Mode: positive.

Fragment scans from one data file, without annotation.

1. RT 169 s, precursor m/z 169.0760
• [169.076, 100]
• [123.080, 4]
• [109.065, 9]

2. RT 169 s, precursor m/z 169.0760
• [169.075, 25]
• [123.080, 28]
• [111.044, 14]
• [109.065, 100]
• [81.070, 22]

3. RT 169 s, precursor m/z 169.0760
• [169.075, 29]
• [123.080, 28]
• [111.044, 13]
• [109.065, 100]
• [81.070, 21]

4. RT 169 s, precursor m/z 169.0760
• [169.075, 100]
• [123.080, 14]
• [109.065, 35]

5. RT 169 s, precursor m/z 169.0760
• [169.074, 100]
• [123.080, 28]
• [109.065, 69]
• [81.070, 15]

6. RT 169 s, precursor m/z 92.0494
• [92.050, 100]
• [65.039, 41]

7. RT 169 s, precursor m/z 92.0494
• [92.049, 100]
• [65.039, 37]

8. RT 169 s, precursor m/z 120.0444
• [120.044, 100]
• [92.049, 16]

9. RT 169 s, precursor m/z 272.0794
• [272.079, 100]
• [254.069, 30]
• [236.058, 11]
• [226.074, 8]
• [208.063, 4]

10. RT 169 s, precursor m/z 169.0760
• [169.076, 100]
• [123.080, 1]
• [109.065, 1]
• [81.070, 1]

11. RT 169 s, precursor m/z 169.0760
• [169.076, 100]
• [123.081, 2]
• [109.065, 3]
• [81.070, 2]

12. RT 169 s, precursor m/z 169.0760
• [169.076, 100]
• [123.081, 5]
• [109.065, 8]
• [81.070, 4]
• [43.018, 3]

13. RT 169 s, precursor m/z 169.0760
• [169.076, 100]
• [123.081, 15]
• [109.065, 28]
• [81.070, 15]
• [43.018, 10]

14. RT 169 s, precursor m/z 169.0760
• [169.075, 100]
• [123.080, 25]
• [109.065, 47]
• [81.070, 27]
• [43.018, 18]

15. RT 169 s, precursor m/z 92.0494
• [92.049, 100]
• [65.039, 42]

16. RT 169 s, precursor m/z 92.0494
• [92.049, 100]
• [65.039, 36]

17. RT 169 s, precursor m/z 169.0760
• [169.076, 9]
• [139.058, 7]
• [138.055, 92]
• [121.048, 7]
• [120.044, 100]

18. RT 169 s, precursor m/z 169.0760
• [169.076, 100]
• [123.080, 1]
• [109.065, 1]

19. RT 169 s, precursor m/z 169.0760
• [169.076, 100]
• [123.080, 9]
• [109.065, 13]
• [81.070, 7]
• [43.018, 6]

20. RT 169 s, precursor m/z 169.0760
• [169.076, 100]
• [123.080, 13]
• [109.065, 24]
• [81.070, 13]
• [43.018, 9]

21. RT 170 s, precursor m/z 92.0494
• [92.050, 99]
• [65.039, 100]

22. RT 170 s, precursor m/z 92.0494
• [92.050, 94]
• [65.039, 100]

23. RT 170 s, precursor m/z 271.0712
• [271.072, 86]
• [181.076, 100]

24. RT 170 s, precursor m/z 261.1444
• [132.102, 100]
• [86.096, 63]

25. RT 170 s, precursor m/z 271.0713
• [271.072, 100]
• [209.071, 29]

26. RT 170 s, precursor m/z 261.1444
• [132.102, 100]
• [86.096, 81]

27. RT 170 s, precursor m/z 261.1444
• [132.102, 100]
• [86.096, 58]

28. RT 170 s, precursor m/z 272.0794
• [272.079, 100]
• [254.069, 31]
• [236.058, 13]
• [226.074, 9]
• [208.063, 5]

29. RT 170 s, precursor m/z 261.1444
• [86.096, 100]
• [60.044, 58]

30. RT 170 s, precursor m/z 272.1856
• [272.186, 80]
• [254.069, 100]
